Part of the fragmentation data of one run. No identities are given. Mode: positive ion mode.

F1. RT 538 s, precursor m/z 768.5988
144.1033 12
236.1475 67
237.1546 8
456.3654 24
457.3725 9
474.3785 100
475.3847 25
494.3509 11
496.3620 14
512.3589 34
513.3586 8
528.3884 13
680.5082 18
681.5132 11
732.5759 13
733.5831 9
734.5925 61
735.5927 39
736.5933 13
750.5903 62
751.5926 39
752.5828 9

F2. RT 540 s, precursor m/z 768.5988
144.1054 10
236.1498 48
237.1559 7
456.3675 23
457.3748 8
474.3776 100
475.3818 25
494.3484 11
496.3595 7
512.3539 24
513.3600 10
528.3873 9
639.5018 7
680.5096 13
681.5117 8
732.5756 8
734.5937 67
735.5999 28
736.5892 8
750.5897 69
751.5906 30
752.5932 9

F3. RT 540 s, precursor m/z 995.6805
223.1292 36
333.2013 56
335.2200 51
445.2565 44
515.3314 34
557.3356 37
627.3805 31
629.3589 32
669.3975 65
670.4036 31
685.4638 64
725.4630 35
740.4852 39
757.4830 68
779.4798 32
781.4780 35
869.5735 47
907.5930 59
908.6049 40
909.6003 73
910.6161 33
995.6895 100

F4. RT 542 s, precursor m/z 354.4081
102.0918 3
116.1089 2
130.1230 1
336.3651 1
354.4066 100

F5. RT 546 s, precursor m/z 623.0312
287.9456 4
289.9435 6
300.3268 5
329.9584 5
331.9521 13
333.9474 4
351.9587 8
353.9545 5
373.9651 5
391.9703 4
393.9696 28
413.9773 18
415.9703 15
455.9878 19
457.9816 4
475.9937 23
477.9886 37
540.0064 100
541.0102 12
558.0168 33
620.7063 31
623.0329 95

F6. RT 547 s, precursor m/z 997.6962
335.2176 30
597.3755 32
669.3990 41
670.3959 16
709.4302 25
725.4928 18
739.4764 19
757.4883 18
779.5127 24
780.5154 19
797.5152 17
803.5032 31
804.5166 16
821.5198 100
822.5243 48
823.5281 17
891.5963 49
892.6013 26
909.6083 90
910.6135 58
911.6233 22
997.7006 31

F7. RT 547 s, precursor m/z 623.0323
287.9461 5
289.9441 6
291.9420 5
329.9598 5
331.9546 12
351.9601 8
353.9567 5
373.9663 5
393.9708 22
395.9673 5
413.9757 15
415.9696 15
455.9871 21
457.9814 8
475.9930 22
477.9881 44
478.9872 5
540.0061 100
541.0089 13
558.0176 32
620.7086 21
623.0326 89

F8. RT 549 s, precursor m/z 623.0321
245.9377 4
287.9468 4
289.9436 6
290.9254 4
329.9575 4
331.9533 9
351.9567 7
353.9528 4
393.9709 17
395.9672 4
413.9769 13
415.9716 11
455.9855 20
457.9838 5
475.9936 25
477.9900 38
540.0048 100
541.0082 13
558.0161 33
559.0193 4
620.7050 25
623.0315 89

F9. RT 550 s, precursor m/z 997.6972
335.2166 27
445.2572 22
557.3425 31
629.3630 58
630.3661 23
669.3968 64
670.4034 27
685.4559 24
693.3974 21
739.4761 26
740.4780 23
757.4834 27
763.4794 40
781.4845 100
782.4908 50
821.5092 24
851.5681 35
869.5756 35
870.5800 21
909.6036 58
910.6063 40
997.6906 56

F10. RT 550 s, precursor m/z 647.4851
190.1223 11
207.1049 9
223.1287 10
263.1240 15
264.1328 12
276.2374 12
286.1494 25
322.1693 10
335.2220 9
335.2538 12
365.2162 9
378.2249 27
391.2447 14
407.2835 20
463.3365 10
507.3618 9
518.3890 11
519.3629 100
520.3672 39
521.3705 8
559.3950 25
560.4004 17

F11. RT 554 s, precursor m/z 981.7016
319.2212 15
335.2200 33
487.3380 15
557.3847 16
669.4762 25
724.4874 17
741.4937 41
742.4893 22
753.5037 18
764.5190 17
765.5201 15
781.5237 38
782.5337 22
805.5226 35
806.5274 23
875.6060 34
876.6009 29
893.6138 100
894.6179 63
895.6129 20
963.6893 19
981.7021 44

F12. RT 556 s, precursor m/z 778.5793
109.1050 10
123.0832 5
135.1191 6
184.0702 13
195.1015 8
199.1534 4
219.1739 4
293.2065 6
299.1588 4
315.1908 5
346.2205 5
421.3166 5
433.3066 10
434.2789 7
447.2829 7
463.2830 6
557.3832 4
568.1284 4
577.3765 6
706.6452 5
707.6454 5
778.5803 100

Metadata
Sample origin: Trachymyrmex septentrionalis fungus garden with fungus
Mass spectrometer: maXis
Study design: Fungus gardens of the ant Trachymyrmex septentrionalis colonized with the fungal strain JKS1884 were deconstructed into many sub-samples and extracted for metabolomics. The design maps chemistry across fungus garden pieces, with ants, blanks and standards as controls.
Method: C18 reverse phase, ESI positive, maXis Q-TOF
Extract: dichloromethane-methanol 2:1
Material: fungus garden
Strain: JKS1884
Study: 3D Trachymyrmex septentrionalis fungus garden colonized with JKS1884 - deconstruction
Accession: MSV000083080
